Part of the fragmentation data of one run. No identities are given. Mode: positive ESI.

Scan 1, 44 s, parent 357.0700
{113.109, 5}
{115.040, 13}
{133.161, 4}
{171.113, 5}
{213.155, 5}
{227.088, 12}
{243.125, 4}
{245.137, 18}
{247.193, 6}
{254.237, 8}
{255.137, 6}
{265.185, 6}
{266.987, 23}
{268.044, 9}
{268.936, 34}
{281.331, 5}
{282.287, 6}
{283.272, 6}
{284.974, 6}
{286.117, 4}
{287.098, 6}
{297.110, 12}
{299.235, 6}
{310.227, 5}
{311.075, 9}
{313.175, 5}
{314.268, 5}
{315.180, 4}
{321.124, 11}
{322.025, 5}
{327.164, 7}
{329.289, 7}
{338.408, 12}
{339.162, 100}
{340.102, 40}
{341.143, 15}

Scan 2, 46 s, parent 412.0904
{191.082, 4}
{210.198, 3}
{211.153, 4}
{223.142, 4}
{226.960, 6}
{255.116, 4}
{257.118, 3}
{269.224, 6}
{299.252, 5}
{301.274, 3}
{313.265, 5}
{325.219, 5}
{340.301, 3}
{349.420, 6}
{350.280, 8}
{351.196, 4}
{352.221, 4}
{353.283, 4}
{355.258, 6}
{366.165, 4}
{367.343, 5}
{368.085, 6}
{369.175, 12}
{370.108, 8}
{373.211, 4}
{376.057, 9}
{377.162, 13}
{380.421, 5}
{383.848, 6}
{393.329, 25}
{394.207, 100}
{395.129, 62}
{395.971, 5}
{402.818, 17}
{403.725, 13}

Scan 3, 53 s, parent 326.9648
{133.014, 7}
{174.963, 10}
{227.133, 4}
{250.982, 100}
{251.939, 4}
{253.135, 7}
{267.100, 6}
{308.135, 10}
{309.180, 30}
{310.136, 6}

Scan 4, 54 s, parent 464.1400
{171.138, 26}
{188.116, 17}
{284.919, 16}
{296.928, 18}
{315.302, 20}
{327.275, 17}
{329.388, 19}
{370.847, 16}
{404.939, 100}
{437.667, 19}

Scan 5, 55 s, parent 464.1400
{339.206, 3}
{354.084, 3}
{403.961, 10}
{404.988, 5}
{407.230, 4}
{419.832, 11}
{422.380, 4}
{426.915, 5}
{429.163, 11}
{435.251, 3}
{436.281, 7}
{443.249, 3}
{446.118, 70}
{447.099, 100}
{455.070, 16}
{455.819, 10}

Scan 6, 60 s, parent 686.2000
{221.232, 4}
{309.280, 4}
{340.962, 5}
{341.960, 3}
{342.979, 4}
{355.079, 3}
{357.138, 8}
{429.073, 20}
{430.007, 16}
{431.067, 57}
{642.423, 5}
{645.347, 7}
{659.577, 7}
{660.321, 3}
{668.045, 19}
{669.128, 17}
{674.420, 100}
{675.318, 5}
{677.126, 4}
{677.815, 3}

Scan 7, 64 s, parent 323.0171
{98.984, 1}
{175.001, 1}
{223.038, 3}
{250.049, 1}
{251.033, 12}
{252.032, 1}
{295.022, 14}
{296.026, 2}
{304.023, 19}
{305.026, 8}
{323.017, 100}

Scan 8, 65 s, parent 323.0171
{81.069, 4}
{193.190, 6}
{209.127, 6}
{210.954, 12}
{225.085, 5}
{249.199, 11}
{260.317, 4}
{262.237, 4}
{265.223, 8}
{267.041, 4}
{274.061, 4}
{277.268, 4}
{279.188, 7}
{280.017, 4}
{281.142, 7}
{287.265, 11}
{288.028, 12}
{295.116, 7}
{304.295, 11}
{305.144, 100}
{306.089, 24}
{314.343, 3}

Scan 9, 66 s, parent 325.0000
{98.984, 61}
{121.100, 53}
{280.925, 56}
{296.028, 60}
{297.008, 100}
{309.957, 53}
{313.004, 66}

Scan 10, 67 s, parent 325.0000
{149.016, 4}
{175.075, 7}
{195.112, 3}
{207.115, 4}
{210.888, 6}
{213.136, 6}
{226.215, 5}
{245.113, 5}
{247.139, 5}
{251.213, 7}
{255.040, 5}
{259.234, 3}
{263.142, 7}
{265.218, 15}
{269.209, 4}
{278.168, 3}
{279.271, 9}
{280.257, 4}
{281.299, 11}
{282.194, 4}
{289.209, 9}
{290.153, 17}
{297.285, 4}
{306.150, 16}
{307.128, 100}
{308.151, 21}

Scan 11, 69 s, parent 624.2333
{125.101, 5}
{149.044, 36}
{167.055, 15}
{221.083, 100}
{225.042, 89}
{227.020, 8}
{239.094, 56}
{281.050, 23}
{295.101, 41}
{299.060, 35}
{338.258, 5}
{355.070, 10}
{369.115, 8}
{413.137, 5}
{436.514, 4}
{439.338, 8}
{460.465, 5}
{503.088, 11}
{561.685, 5}

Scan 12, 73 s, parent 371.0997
{91.057, 14}
{149.044, 30}
{150.043, 5}
{151.041, 16}
{167.055, 11}
{169.051, 4}
{266.998, 5}
{268.977, 8}
{281.050, 6}
{283.048, 11}
{285.008, 100}
{299.060, 10}
{300.061, 5}
{301.057, 16}
{355.068, 37}

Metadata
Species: Homo sapiens
MS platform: LTQ Orbitrap Velos
Preparation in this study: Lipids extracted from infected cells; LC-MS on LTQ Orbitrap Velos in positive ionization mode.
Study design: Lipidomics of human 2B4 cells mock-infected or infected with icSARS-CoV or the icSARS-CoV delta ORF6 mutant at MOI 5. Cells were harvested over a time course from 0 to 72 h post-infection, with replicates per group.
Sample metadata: dose: MOI 5; material: cells; time: 0 h post-infection; treatment: icSARS-CoV infection; strain: 2B4; method: lipidomics, positive ionization, LTQ Orbitrap Velos
Project: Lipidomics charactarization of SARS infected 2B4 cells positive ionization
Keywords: proteomics
